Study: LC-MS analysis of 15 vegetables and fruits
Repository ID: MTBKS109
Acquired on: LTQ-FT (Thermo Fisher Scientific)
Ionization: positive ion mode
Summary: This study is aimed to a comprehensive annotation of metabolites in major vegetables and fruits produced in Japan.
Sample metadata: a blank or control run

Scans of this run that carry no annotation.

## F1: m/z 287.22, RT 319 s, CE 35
108.96 8
149.03 21
161.01 12
163.01 23
174.97 11
190.68 11
199.00 27
224.91 20
228.87 18
240.96 10
245.18 8
245.95 20
258.96 14
269.09 100

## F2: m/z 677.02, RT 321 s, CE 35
291.01 23
312.92 41
322.49 69
395.21 37
396.68 59
446.45 98
519.72 29
568.73 63
600.61 100
613.17 42
630.52 85
640.58 94
658.79 90
664.25 86

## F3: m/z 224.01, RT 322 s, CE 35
153.07 4
182.84 100
196.04 7
200.69 3
206.01 16
207.07 10
207.97 17

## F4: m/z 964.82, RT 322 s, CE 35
309.19 100
590.07 33
683.66 28
904.45 54
931.22 59

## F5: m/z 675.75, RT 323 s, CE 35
309.61 55
323.47 61
358.85 39
393.39 31
441.42 42
453.26 35
507.39 79
512.43 91
571.72 46
626.92 72
628.96 43
656.42 38
657.52 100
658.14 39

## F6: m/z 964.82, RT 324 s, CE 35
291.10 26
309.13 20
683.64 31
871.08 22
902.27 43
928.63 100

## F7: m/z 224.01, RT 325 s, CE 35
167.92 4
182.76 100
195.40 5
196.17 7
200.81 5
206.08 11
207.27 10
208.11 13

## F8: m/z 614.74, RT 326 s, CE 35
176.88 5
283.19 6
305.44 12
307.39 100
308.47 33
323.00 5
349.50 5
353.07 4
371.19 8
415.36 4
438.87 4
455.12 5
586.87 4
596.72 6

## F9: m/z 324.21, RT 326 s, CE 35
268.09 33
269.17 100
306.54 4
307.28 5
308.32 6

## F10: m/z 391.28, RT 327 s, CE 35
141.88 5
148.96 100
149.85 49
166.91 16
168.03 19
262.17 6
266.83 5
279.36 9
280.07 23
321.45 10
348.79 5
350.68 9
374.34 20
375.10 14

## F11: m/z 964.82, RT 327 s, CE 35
309.27 18
479.47 63
858.42 100
904.19 17
908.78 19
919.44 12

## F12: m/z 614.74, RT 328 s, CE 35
290.27 4
307.23 100
308.51 21
340.57 4
357.01 4
474.22 3
532.31 3
552.62 8
558.80 4
573.49 4
587.84 4
596.32 9
597.16 9

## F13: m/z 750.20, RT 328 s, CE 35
677.47 21
705.61 18
708.87 41
716.20 80
721.84 23
723.19 19
724.50 89
732.45 100
737.41 95
741.43 34

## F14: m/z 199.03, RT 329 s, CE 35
68.83 53
71.93 27
80.91 41
82.85 78
94.86 31
96.87 73
99.92 30
106.93 63
110.99 100
114.04 31
120.99 46
157.26 47
157.95 93
181.05 34

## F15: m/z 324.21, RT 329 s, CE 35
268.14 32
269.17 100
307.20 4
308.33 5

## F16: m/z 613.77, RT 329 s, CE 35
221.24 5
267.13 5
305.33 9
306.40 38
307.41 100
308.38 10
312.13 3
335.44 4
347.69 3
349.25 6
353.20 3
455.22 8
567.88 18
596.33 16

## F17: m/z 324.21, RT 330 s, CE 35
212.10 4
268.21 40
269.21 100
283.78 3
307.24 6
308.24 8

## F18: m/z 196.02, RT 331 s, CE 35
88.89 8
110.92 4
132.94 4
133.95 10
138.05 14
139.04 37
149.90 4
151.74 4
154.78 100
161.15 8
167.96 8
172.87 4
177.99 22
183.91 7

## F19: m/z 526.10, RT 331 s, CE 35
220.96 55
282.83 33
283.43 27
327.27 81
356.97 30
358.14 50
366.99 99
385.30 51
413.52 32
481.14 25
484.65 36
508.38 45
509.45 100
513.70 32

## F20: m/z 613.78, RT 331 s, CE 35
265.02 17
305.33 28
306.30 34
307.44 100
308.30 26
309.32 19
397.08 11
415.33 10
447.14 7
455.24 30
573.81 17
577.62 11
595.75 25
596.69 7

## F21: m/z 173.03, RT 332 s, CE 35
131.78 100
149.81 3

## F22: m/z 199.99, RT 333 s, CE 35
158.80 100
181.93 7

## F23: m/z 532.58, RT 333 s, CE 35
218.79 4
280.36 10
282.38 100
283.46 9
339.85 4
415.41 4
487.43 7
491.94 7
496.73 5
513.00 8
514.37 11
515.26 19
517.90 8
532.64 33

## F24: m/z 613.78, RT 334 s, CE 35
282.33 25
305.40 77
306.50 69
307.34 100
309.24 18
349.44 18
397.15 35
414.91 45
455.25 44
473.09 17
487.81 27
567.71 37
595.42 24
604.76 33

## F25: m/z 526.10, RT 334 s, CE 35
174.92 17
227.37 20
309.34 16
327.34 94
328.63 19
367.14 53
385.15 100
479.91 23
481.22 26
485.75 22
501.49 42
508.44 42
509.35 44
515.82 26

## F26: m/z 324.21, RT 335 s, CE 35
212.00 4
268.11 100

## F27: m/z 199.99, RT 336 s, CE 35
158.81 100
182.06 4

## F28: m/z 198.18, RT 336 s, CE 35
68.88 52
80.81 46
82.92 100
85.89 31
92.85 43
94.95 57
96.91 76
99.93 30
106.88 60
110.86 35
114.00 50
120.97 52
127.98 27
180.11 36

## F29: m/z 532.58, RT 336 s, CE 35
225.32 4
243.39 4
280.52 8
282.37 100
283.41 11
284.55 3
294.40 3
391.16 7
486.25 4
490.75 6
504.51 6
513.91 3
515.03 23
532.69 13

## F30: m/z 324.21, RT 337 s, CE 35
212.00 3
268.11 100

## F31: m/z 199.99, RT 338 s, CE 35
158.82 100
181.99 6

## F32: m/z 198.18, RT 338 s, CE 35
68.88 47
71.89 22
80.82 40
82.84 100
92.87 28
94.95 50
96.90 89
99.91 31
106.88 43
110.92 31
113.93 25
121.02 51
128.04 27
180.04 21

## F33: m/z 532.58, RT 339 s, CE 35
275.17 3
280.26 3
282.44 100
283.31 23
347.33 5
424.19 3
485.93 7
487.16 12
490.97 5
504.12 4
512.90 4
514.19 3
515.15 13
532.67 25

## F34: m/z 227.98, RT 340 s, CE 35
186.89 100
209.75 5
211.07 4

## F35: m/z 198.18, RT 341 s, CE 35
68.86 37
80.89 42
82.85 93
92.80 44
94.95 46
96.95 100
99.94 31
106.99 50
110.93 36
113.93 39
120.90 53
124.99 29
128.04 24
156.63 26

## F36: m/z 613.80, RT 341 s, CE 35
306.51 96
307.49 100
308.30 21
327.36 23
349.39 21
396.99 10
404.00 12
411.07 21
415.31 18
455.27 30
567.17 14
591.59 10
595.05 25
596.19 38

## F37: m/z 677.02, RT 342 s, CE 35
630.92 68
631.80 43
632.89 79
640.75 41
641.57 39
659.03 100
660.49 53
676.79 54

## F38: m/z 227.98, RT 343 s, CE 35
186.91 100
210.08 5

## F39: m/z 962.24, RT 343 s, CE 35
714.25 100
906.32 42
917.01 15
926.29 50
932.50 84
943.72 21
962.44 19

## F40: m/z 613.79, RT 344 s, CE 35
283.03 6
305.19 20
306.24 33
307.29 100
308.57 12
331.36 8
349.37 16
350.60 8
368.95 5
385.11 6
460.83 17
573.30 6
585.14 7
613.40 7

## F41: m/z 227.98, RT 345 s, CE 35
186.87 100
210.07 4

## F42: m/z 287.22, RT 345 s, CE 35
148.91 21
163.02 16
170.99 16
187.10 13
198.96 20
213.13 13
213.99 11
223.12 13
231.20 22
245.00 28
245.99 23
259.10 23
269.15 100
270.22 12

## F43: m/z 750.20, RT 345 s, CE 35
732.20 43
750.29 100

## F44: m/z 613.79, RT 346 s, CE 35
235.14 5
305.23 10
306.26 33
307.42 100
308.34 22
349.43 6
381.26 8
397.40 6
409.79 7
415.27 10
455.06 8
534.00 7
595.56 11
596.48 10

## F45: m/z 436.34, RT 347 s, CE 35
256.95 4
389.40 3
390.52 19
391.14 100
394.99 6
416.18 4
418.82 5

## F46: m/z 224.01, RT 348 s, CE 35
167.01 3
177.90 4
182.91 100
200.15 5
200.91 4
203.92 3
206.04 9
207.09 10
207.98 19
209.92 7

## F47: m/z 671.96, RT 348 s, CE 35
281.32 29
308.58 35
333.59 54
334.78 31
365.53 39
388.02 29
415.13 61
455.23 100
513.21 30
531.44 31
570.85 35
628.44 64
648.38 20
661.86 51

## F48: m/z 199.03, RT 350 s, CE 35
68.94 43
80.91 33
82.92 89
92.87 33
94.91 41
96.89 77
99.91 30
107.00 38
110.96 91
120.93 42
158.01 100
163.07 32
170.87 28
181.11 36

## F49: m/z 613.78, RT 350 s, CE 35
281.34 13
286.02 9
305.24 64
306.19 23
307.43 100
308.45 50
309.30 14
349.38 12
415.37 11
455.14 33
525.27 17
554.74 14
567.88 19
598.26 35

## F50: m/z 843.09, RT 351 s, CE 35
705.67 46
763.95 63
779.71 35
799.22 67
807.74 24
822.59 100
824.35 84
825.51 56

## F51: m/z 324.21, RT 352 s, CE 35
268.10 33
269.09 100
306.97 5
308.39 4

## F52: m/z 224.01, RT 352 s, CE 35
152.98 4
177.91 5
182.81 100
196.13 4
206.11 9
207.08 9
208.01 21
209.95 3

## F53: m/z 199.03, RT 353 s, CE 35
68.84 69
80.94 53
82.92 100
92.85 40
94.92 42
96.95 63
97.96 30
99.82 37
106.92 72
110.98 82
120.96 65
157.35 40
157.97 55
181.05 57

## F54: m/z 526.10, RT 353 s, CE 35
219.06 19
221.02 36
283.18 27
290.09 33
308.89 22
328.10 22
385.17 100
463.54 17
480.07 24
481.31 69
491.11 16
502.87 16
508.73 86
509.37 90

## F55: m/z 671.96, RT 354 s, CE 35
364.25 50
365.35 55
367.68 62
371.48 34
454.79 68
513.27 100
557.56 47
568.40 63
615.23 100
625.37 93
626.71 46
630.88 37
647.17 31
653.77 53

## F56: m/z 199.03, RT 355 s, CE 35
68.77 37
80.83 24
82.86 55
92.88 18
94.96 25
96.82 66
99.92 27
106.95 35
111.03 52
113.95 19
120.86 33
127.99 21
157.78 100
181.07 24

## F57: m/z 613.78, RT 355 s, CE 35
280.89 11
305.49 75
306.56 100
307.41 86
308.36 32
349.47 10
427.31 18
454.91 15
475.02 12
524.81 13
533.63 10
578.66 19
583.65 12
590.24 24

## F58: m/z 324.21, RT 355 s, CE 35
212.15 3
213.12 4
268.10 32
269.16 100
306.97 5
308.18 5

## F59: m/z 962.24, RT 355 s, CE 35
695.42 87
897.98 42
905.54 100
950.97 66

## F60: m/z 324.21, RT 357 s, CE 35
268.11 33
269.10 100
307.04 6
308.27 5

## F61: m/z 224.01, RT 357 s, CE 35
182.88 100
195.96 4
200.80 7
205.98 14
207.04 13
207.99 16

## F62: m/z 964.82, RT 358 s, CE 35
535.40 56
537.23 70
838.07 72
910.99 54
919.89 48
964.52 100

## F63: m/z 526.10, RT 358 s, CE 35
177.11 52
234.75 26
264.38 38
316.81 24
327.24 73
340.87 31
385.32 53
480.14 52
484.52 27
495.86 20
506.83 26
508.09 59
509.00 100
515.32 49

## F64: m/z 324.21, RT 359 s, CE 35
212.09 4
268.09 100

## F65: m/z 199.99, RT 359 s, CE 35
158.85 100
181.85 6

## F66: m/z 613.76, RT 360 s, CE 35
305.42 19
306.66 74
307.39 100
308.19 44
427.16 16
455.27 34
470.52 10
473.47 16
522.76 11
557.16 15
560.13 31
568.04 12
594.07 10
596.01 17

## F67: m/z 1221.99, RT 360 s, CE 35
766.80 6
777.91 12
865.88 5
877.87 18
880.09 5
889.98 25
977.94 23
978.99 8
989.92 54
990.97 5
1069.89 10
1089.91 100
1090.97 24
1221.87 60

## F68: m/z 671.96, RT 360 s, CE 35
335.10 33
436.84 39
455.39 46
473.27 71
513.38 84
599.80 48
611.82 33
625.70 54
640.37 100
649.86 48
651.70 46
653.34 97
658.27 48
671.71 48

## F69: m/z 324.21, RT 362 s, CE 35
212.05 3
268.13 100

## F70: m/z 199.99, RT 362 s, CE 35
158.81 100
181.99 6

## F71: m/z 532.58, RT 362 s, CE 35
280.48 4
282.39 100
283.46 7
515.19 9
518.22 6
532.63 9

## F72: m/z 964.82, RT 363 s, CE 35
683.24 29
908.27 23
919.46 31
930.56 74
965.00 100

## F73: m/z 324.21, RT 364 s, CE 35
268.12 100

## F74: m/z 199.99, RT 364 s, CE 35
158.80 100
181.90 5

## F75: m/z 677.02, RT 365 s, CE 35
213.21 63
371.46 31
410.94 70
411.72 44
594.48 23
596.58 46
597.84 51
615.31 25
635.75 42
644.24 61
656.69 100
658.37 47

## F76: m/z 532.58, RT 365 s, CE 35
280.02 4
282.37 100
283.40 18
294.36 5
388.16 4
468.42 4
486.35 4
514.74 10
515.34 5
532.66 12

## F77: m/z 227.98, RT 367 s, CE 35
186.90 100
193.04 4
209.84 5

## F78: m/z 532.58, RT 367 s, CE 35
282.36 100
283.39 32
295.34 9
341.05 18
360.71 15
396.80 7
462.57 11
475.47 6
487.29 7
491.61 7
495.78 9
514.50 18
515.48 53
532.65 65

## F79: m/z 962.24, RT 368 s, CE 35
881.84 80
915.89 70
944.49 100

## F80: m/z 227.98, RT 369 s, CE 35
186.79 100

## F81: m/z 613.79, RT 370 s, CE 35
301.21 14
305.27 20
306.40 53
307.40 100
309.04 32
333.58 16
349.39 14
396.83 17
415.32 11
455.10 18
484.04 11
516.08 17
569.22 12
596.52 27

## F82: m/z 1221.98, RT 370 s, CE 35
767.09 5
778.02 9
857.99 6
878.04 16
879.09 7
890.05 15
978.03 20
978.99 10
990.03 61
991.17 14
1070.13 5
1089.90 100
1091.07 28
1221.93 71

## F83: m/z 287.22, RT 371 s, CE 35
144.87 14
149.11 16
163.06 24
188.91 20
198.95 19
213.05 14
222.91 13
224.99 20
227.13 15
231.17 20
241.20 15
245.32 13
258.97 16
269.00 100

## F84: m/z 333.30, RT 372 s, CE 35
116.97 35
139.02 15
140.95 37
150.95 22
175.06 13
193.01 100
198.24 14
199.11 12
256.37 17
257.10 23
287.25 41
292.04 23
304.94 19
315.01 41

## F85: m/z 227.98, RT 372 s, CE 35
186.79 100
210.19 4

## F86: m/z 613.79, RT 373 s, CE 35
268.84 5
279.90 12
305.22 19
306.37 25
307.31 100
308.55 18
349.30 8
351.10 7
415.49 9
550.48 7
554.68 20
574.28 8
595.35 14
596.51 8

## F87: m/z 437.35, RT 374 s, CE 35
133.09 6
183.91 11
239.20 10
257.00 6
283.03 4
297.22 9
335.22 4
364.22 4
367.41 6
391.16 37
392.00 100
396.67 5
401.73 7
419.20 27

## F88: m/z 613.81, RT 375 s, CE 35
305.34 33
306.43 22
307.54 100
308.34 37
349.11 11
353.13 14
362.32 11
415.37 14
455.28 39
473.17 16
568.24 16
570.79 13
572.35 13
604.34 12

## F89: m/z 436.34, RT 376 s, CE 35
148.84 5
390.95 100

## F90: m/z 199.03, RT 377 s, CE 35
68.83 50
80.89 55
82.98 83
83.85 38
92.97 39
94.96 40
96.94 99
107.00 35
110.95 100
114.03 36
121.00 71
128.04 47
157.98 96
181.07 60

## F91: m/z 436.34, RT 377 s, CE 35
133.02 10
173.05 10
186.75 10
196.93 7
220.58 5
297.15 23
377.71 6
391.19 43
392.13 100
395.85 17
400.84 6
408.82 6
419.23 40
420.19 6
